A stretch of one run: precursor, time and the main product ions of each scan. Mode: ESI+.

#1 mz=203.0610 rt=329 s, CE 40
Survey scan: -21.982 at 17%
|#|Peak m/z|Height|
|:---|:---|:---|
|1|119.988|100|
|2|78.961|58|
|3|101.977|57|
|4|137.998|32|
|5|157.039|29|
|6|192.986|26|
|7|60.951|25|
|8|117.039|24|
|9|58.998|19|
|10|139.019|17|
|11|99.029|17|
|12|120.989|16|
|13|179.989|15|
|14|100.024|13|
|15|119.054|13|
|16|157.070|13|
|17|180.960|13|
|18|59.999|12|
|19|100.976|12|
|20|162.035|11|
|21|82.014|11|
|22|118.040|11|

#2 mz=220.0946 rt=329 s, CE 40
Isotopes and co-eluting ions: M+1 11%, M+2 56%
|#|Peak m/z|Height|
|:---|:---|:---|
|1|76.964|100|
|2|117.990|53|
|3|137.022|42|
|4|155.031|40|
|5|99.980|36|
|6|202.971|33|
|7|201.975|31|
|8|58.954|28|
|9|136.000|21|
|10|192.986|21|
|11|178.047|20|
|12|191.989|19|
|13|160.037|19|
|14|205.159|15|
|15|94.975|12|
|16|118.991|12|
|17|173.979|12|
|18|77.965|10|
|19|137.000|10|
|20|163.993|9|
|21|197.077|9|
|22|174.975|8|

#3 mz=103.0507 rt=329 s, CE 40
|#|Peak m/z|Height|
|:---|:---|:---|
|1|71.030|100|
|2|62.024|38|
|3|100.025|35|
|4|82.014|30|
|5|80.035|8|
|6|103.054|7|
|7|60.081|6|
|8|61.085|4|
|9|83.016|4|
|10|101.027|4|
|11|58.066|2|

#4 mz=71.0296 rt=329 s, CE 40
|#|Peak m/z|Height|
|:---|:---|:---|
|1|71.030|100|
|2|62.024|39|
|3|55.055|35|
|4|57.058|9|
|5|62.525|8|
|6|55.019|3|

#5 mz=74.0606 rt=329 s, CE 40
|#|Peak m/z|Height|
|:---|:---|:---|
|1|71.030|100|
|2|74.060|81|
|3|62.024|41|
|4|72.028|17|
|5|71.530|17|
|6|63.023|6|
|7|62.525|6|
|8|56.050|3|

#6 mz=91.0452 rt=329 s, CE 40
|#|Peak m/z|Height|
|:---|:---|:---|
|1|73.047|100|
|2|82.014|97|
|3|56.965|49|
|4|71.029|42|
|5|65.039|35|
|6|80.037|17|
|7|62.024|13|
|8|84.012|11|

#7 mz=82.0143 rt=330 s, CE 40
|#|Peak m/z|Height|
|:---|:---|:---|
|1|71.030|100|
|2|62.024|61|
|3|82.014|16|
|4|55.055|11|
|5|80.035|3|
|6|53.019|2|

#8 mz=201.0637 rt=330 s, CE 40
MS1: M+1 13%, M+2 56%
|#|Peak m/z|Height|
|:---|:---|:---|
|1|156.038|100|
|2|117.990|57|
|3|76.964|35|
|4|99.980|32|
|5|155.048|26|
|6|190.989|23|
|7|136.001|21|
|8|58.954|18|
|9|117.040|14|
|10|118.065|12|
|11|119.072|11|
|12|137.021|10|
|13|162.993|10|
|14|58.998|9|
|15|99.029|9|
|16|172.978|9|
|17|100.025|9|
|18|119.055|8|
|19|116.988|8|
|20|160.038|8|
|21|157.071|7|
|22|113.963|7|

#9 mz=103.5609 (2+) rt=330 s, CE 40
|#|Peak m/z|Height|
|:---|:---|:---|
|1|71.030|100|
|2|62.024|40|
|3|100.025|38|
|4|82.014|31|
|5|71.530|20|
|6|72.028|14|
|7|101.025|7|
|8|60.081|6|
|9|102.022|6|
|10|80.036|6|
|11|62.525|6|
|12|61.085|5|
|13|82.538|5|
|14|118.035|5|
|15|83.015|4|
|16|63.023|4|
|17|84.011|4|
|18|80.535|2|
|19|73.532|2|
|20|95.049|2|

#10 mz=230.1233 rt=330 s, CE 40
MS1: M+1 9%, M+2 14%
|#|Peak m/z|Height|
|:---|:---|:---|
|1|86.993|100|
|2|147.050|75|
|3|105.004|56|
|4|68.983|48|
|5|128.019|44|
|6|110.009|24|
|7|170.066|22|
|8|213.849|21|
|9|129.040|19|
|10|84.960|15|
|11|148.053|14|
|12|164.990|14|
|13|87.994|13|
|14|106.003|12|
|15|189.097|12|
|16|165.060|11|
|17|146.030|9|
|18|100.025|7|

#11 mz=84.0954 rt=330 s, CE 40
|#|Peak m/z|Height|
|:---|:---|:---|
|1|72.028|100|
|2|63.023|45|
|3|53.003|4|
|4|81.033|4|
|5|56.058|3|
|6|56.050|3|

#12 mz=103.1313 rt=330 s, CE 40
|#|Peak m/z|Height|
|:---|:---|:---|
|1|71.030|100|
|2|62.024|42|
|3|100.025|34|
|4|82.014|30|
|5|103.131|13|
|6|80.035|7|
|7|60.081|6|
|8|61.085|6|
|9|83.015|3|
|10|101.026|3|
|11|58.066|3|
|12|72.029|3|

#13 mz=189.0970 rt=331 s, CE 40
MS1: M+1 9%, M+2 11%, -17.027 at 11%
|#|Peak m/z|Height|
|:---|:---|:---|
|1|86.993|100|
|2|105.003|72|
|3|68.983|52|
|4|147.050|36|
|5|87.994|12|
|6|106.005|9|
|7|69.984|6|
|8|165.061|6|
|9|148.052|6|
|10|123.014|5|
|11|129.040|4|

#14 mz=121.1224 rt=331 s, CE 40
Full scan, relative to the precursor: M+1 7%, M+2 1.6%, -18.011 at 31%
|#|Peak m/z|Height|
|:---|:---|:---|
|1|93.070|100|
|2|104.058|75|
|3|107.074|72|
|4|65.039|61|
|5|91.055|51|
|6|79.054|44|
|7|105.070|41|
|8|117.885|39|

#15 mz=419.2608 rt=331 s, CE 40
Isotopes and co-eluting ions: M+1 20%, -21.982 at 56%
|#|Peak m/z|Height|
|:---|:---|:---|
|1|419.261|100|
|2|149.022|2|
|3|71.085|2|
|4|303.037|1|
|5|70.066|1|
|6|144.167|1|
|7|85.102|1|
|8|84.081|1|

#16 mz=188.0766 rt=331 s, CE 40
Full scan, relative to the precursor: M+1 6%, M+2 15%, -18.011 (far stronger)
|#|Peak m/z|Height|
|:---|:---|:---|
|1|86.993|100|
|2|105.003|72|
|3|68.983|51|
|4|147.050|41|
|5|128.019|12|
|6|165.061|7|
|7|146.060|7|
|8|110.009|5|
|9|129.040|5|
|10|123.014|4|
|11|118.065|4|
|12|146.031|4|
|13|100.025|2|

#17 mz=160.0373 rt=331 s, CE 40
|#|Peak m/z|Height|
|:---|:---|:---|
|1|76.964|100|
|2|58.998|75|
|3|117.990|64|
|4|58.954|48|
|5|117.040|48|
|6|100.024|46|
|7|82.014|34|
|8|99.980|33|
|9|119.988|32|
|10|119.055|30|
|11|99.030|22|
|12|133.065|21|
|13|118.992|19|
|14|94.975|19|
|15|136.001|17|
|16|77.009|16|
|17|118.041|15|
|18|101.977|15|
|19|128.019|14|
|20|137.067|14|
|21|119.037|11|
|22|137.999|11|

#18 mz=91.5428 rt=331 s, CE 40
|#|Peak m/z|Height|
|:---|:---|:---|
|1|73.047|100|
|2|82.014|92|
|3|71.030|60|
|4|65.039|37|
|5|62.025|20|
|6|56.965|19|
|7|66.022|14|
|8|59.042|11|

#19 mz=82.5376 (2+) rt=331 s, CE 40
|#|Peak m/z|Height|
|:---|:---|:---|
|1|71.030|100|
|2|62.024|56|
|3|71.530|19|
|4|72.028|14|
|5|100.024|13|
|6|55.055|13|
|7|62.525|10|
|8|63.023|8|
|9|80.035|3|
|10|82.537|2|

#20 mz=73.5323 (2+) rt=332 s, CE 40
|#|Peak m/z|Height|
|:---|:---|:---|
|1|71.030|100|
|2|62.024|37|
|3|82.014|20|
|4|100.025|18|
|5|71.530|16|
|6|72.028|12|
|7|91.058|5|
|8|55.055|5|
|9|80.035|5|
|10|62.525|4|
|11|63.023|4|
|12|61.011|3|
|13|56.050|3|

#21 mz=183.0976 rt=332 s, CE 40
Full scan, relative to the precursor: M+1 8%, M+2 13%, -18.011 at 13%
|#|Peak m/z|Height|
|:---|:---|:---|
|1|105.034|100|
|2|100.024|35|
|3|113.964|35|
|4|82.014|27|
|5|117.040|23|
|6|119.988|16|
|7|58.998|15|
|8|119.055|13|
|9|140.056|11|
|10|99.029|10|
|11|141.958|9|
|12|56.943|8|
|13|97.968|8|
|14|101.977|7|
|15|118.036|6|
|16|106.037|6|
|17|162.993|6|
|18|72.938|6|
|19|77.039|5|
|20|134.999|5|
|21|137.998|5|
|22|118.991|5|

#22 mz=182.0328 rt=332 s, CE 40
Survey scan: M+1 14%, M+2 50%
|#|Peak m/z|Height|
|:---|:---|:---|
|1|105.034|100|
|2|117.991|48|
|3|113.964|40|
|4|100.025|39|
|5|82.014|28|
|6|99.980|26|
|7|58.998|19|
|8|117.040|19|
|9|119.055|14|
|10|141.958|13|
|11|136.001|12|
|12|140.055|10|
|13|56.943|10|
|14|58.954|10|
|15|99.029|10|
|16|97.969|10|
|17|118.992|7|
|18|72.938|7|
|19|142.071|7|
|20|162.993|6|
|21|134.998|6|
|22|118.036|6|

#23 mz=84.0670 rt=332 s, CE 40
|#|Peak m/z|Height|
|:---|:---|:---|
|1|72.028|100|
|2|63.023|47|
|3|56.050|4|
|4|53.003|4|
|5|81.034|4|
|6|56.058|3|
|7|54.018|2|

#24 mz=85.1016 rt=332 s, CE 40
|#|Peak m/z|Height|
|:---|:---|:---|
|1|69.070|100|
|2|68.025|79|
|3|56.965|70|
|4|69.034|52|
|5|57.070|47|
|6|68.968|37|

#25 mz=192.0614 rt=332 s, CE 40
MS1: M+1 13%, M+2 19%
|#|Peak m/z|Height|
|:---|:---|:---|
|1|128.019|100|
|2|110.009|47|
|3|68.983|32|
|4|82.014|23|
|5|100.024|16|
|6|129.021|15|
|7|86.993|15|
|8|170.066|14|
|9|88.991|14|
|10|147.051|11|
|11|182.955|9|
|12|146.029|9|
|13|107.001|9|
|14|105.004|6|
|15|119.049|6|
|16|80.074|6|
|17|151.035|6|
|18|57.071|6|
|19|111.008|5|
|20|91.053|5|
|21|87.995|5|

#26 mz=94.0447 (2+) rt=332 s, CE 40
|#|Peak m/z|Height|
|:---|:---|:---|
|1|71.030|100|
|2|62.024|62|
|3|71.530|20|
|4|72.028|20|
|5|62.525|12|
|6|63.023|11|
|7|82.014|11|
|8|100.024|9|
|9|82.537|3|
|10|80.035|3|
|11|53.019|2|
|12|73.532|2|

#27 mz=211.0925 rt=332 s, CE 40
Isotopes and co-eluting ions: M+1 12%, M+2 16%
|#|Peak m/z|Height|
|:---|:---|:---|
|1|128.019|100|
|2|86.993|68|
|3|147.050|58|
|4|68.983|47|
|5|110.009|36|
|6|105.004|36|
|7|82.014|24|
|8|100.025|14|
|9|170.066|13|
|10|129.020|12|
|11|165.061|9|
|12|87.994|9|
|13|182.957|8|
|14|128.040|8|
|15|69.984|7|
|16|129.040|7|
|17|146.030|7|
|18|151.036|6|
|19|148.052|5|
|20|192.942|5|
|21|70.066|4|
|22|182.111|4|

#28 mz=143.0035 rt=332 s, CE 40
|#|Peak m/z|Height|
|:---|:---|:---|
|1|119.988|100|
|2|60.951|60|
|3|101.977|52|
|4|137.999|43|
|5|60.996|34|
|6|59.999|27|
|7|119.038|20|
|8|102.023|19|
|9|120.988|16|
|10|101.026|16|
|11|118.041|15|
|12|84.012|12|
|13|83.016|10|
|14|58.999|10|
|15|98.061|9|
|16|78.964|7|
|17|97.088|6|

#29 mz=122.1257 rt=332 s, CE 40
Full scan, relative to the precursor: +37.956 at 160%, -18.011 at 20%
|#|Peak m/z|Height|
|:---|:---|:---|
|1|100.025|100|
|2|82.014|70|
|3|118.035|15|
|4|80.050|8|
|5|81.070|2|
|6|107.073|2|
|7|96.045|2|

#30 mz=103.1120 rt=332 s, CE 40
|#|Peak m/z|Height|
|:---|:---|:---|
|1|71.030|100|
|2|100.025|34|
|3|62.024|31|
|4|82.014|24|
|5|80.035|7|
|6|60.082|5|
|7|61.084|4|
|8|101.025|4|
|9|83.015|3|
|10|58.065|2|

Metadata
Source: Homo sapiens
Acquired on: Thermo Q Exactive HF-X Orbitrap
Method: positive ion mode
Material: gastric cancer cells
Strain: SNU-668 Erastin-resistant
Genotype: ESRP1 knockdown (shRNA)
Sample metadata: sample source: siESRP1_3
Title: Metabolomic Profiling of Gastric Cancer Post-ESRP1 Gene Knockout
